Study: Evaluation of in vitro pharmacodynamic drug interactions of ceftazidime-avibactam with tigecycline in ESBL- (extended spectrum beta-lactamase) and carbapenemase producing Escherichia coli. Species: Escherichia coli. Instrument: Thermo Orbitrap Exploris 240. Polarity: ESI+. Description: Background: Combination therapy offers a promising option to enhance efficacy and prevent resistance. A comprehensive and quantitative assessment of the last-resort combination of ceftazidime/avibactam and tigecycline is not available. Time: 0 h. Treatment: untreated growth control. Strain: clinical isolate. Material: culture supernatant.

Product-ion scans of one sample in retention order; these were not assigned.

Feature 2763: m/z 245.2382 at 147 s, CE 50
<Mz>228.4173 132.1018 86.0964</Mz>
<I>34 29 1000</I>

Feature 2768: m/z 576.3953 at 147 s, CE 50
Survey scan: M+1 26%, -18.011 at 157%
<Mz>408.7400 358.0728 260.1573 173.1293 86.0966</Mz>
<I>350 347 349 416 1000</I>

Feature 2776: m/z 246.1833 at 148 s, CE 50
<Mz>133.1053 87.0996 86.0963 69.0697</Mz>
<I>26 685 1000 25</I>

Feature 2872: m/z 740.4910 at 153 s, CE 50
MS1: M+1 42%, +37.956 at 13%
<Mz>487.5017 413.2763 296.1968 217.1546 199.1466 197.1284 169.1336</Mz>
<I>84 196 198 167 88 498 1000</I>

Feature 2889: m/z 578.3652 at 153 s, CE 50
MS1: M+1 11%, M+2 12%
<Mz>153.9176 86.0964 71.0376 70.0650</Mz>
<I>416 683 444 1000</I>

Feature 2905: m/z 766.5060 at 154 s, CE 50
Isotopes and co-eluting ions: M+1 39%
<Mz>326.2068 229.1554 211.1456 183.1477 116.0324</Mz>
<I>791 1000 553 360 328</I>

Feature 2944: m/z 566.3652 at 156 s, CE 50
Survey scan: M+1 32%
<Mz>228.4934 228.4495 228.4013 228.3382 194.7571 139.2898 124.1541 100.0951 61.6157 60.0758</Mz>
<I>280 653 1000 243 192 219 223 224 215 207</I>

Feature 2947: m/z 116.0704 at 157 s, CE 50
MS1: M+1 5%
<Mz>116.0705 70.0650</Mz>
<I>210 1000</I>

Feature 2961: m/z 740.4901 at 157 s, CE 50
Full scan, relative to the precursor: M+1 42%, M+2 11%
<Mz>578.7880 442.3554 358.7431 341.2132 268.9293 264.2576 197.1288 169.1338</Mz>
<I>253 292 255 218 225 248 644 1000</I>

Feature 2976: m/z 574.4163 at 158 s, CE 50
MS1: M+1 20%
<Mz>466.6262 251.1196 228.4307 228.4016 86.0965 84.5025 72.0808 63.8671</Mz>
<I>339 324 586 635 1000 316 833 324</I>

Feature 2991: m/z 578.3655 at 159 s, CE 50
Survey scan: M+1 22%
<Mz>428.9701 351.3212 275.7470 169.1309 114.9762 110.0714 86.0961 77.9259 75.8947 74.8831 70.0651</Mz>
<I>399 417 479 416 414 551 783 457 343 394 1000</I>

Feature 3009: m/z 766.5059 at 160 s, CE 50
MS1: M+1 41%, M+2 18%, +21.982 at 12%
<Mz>326.2083 229.1551 211.1437 86.0965</Mz>
<I>1000 764 583 722</I>
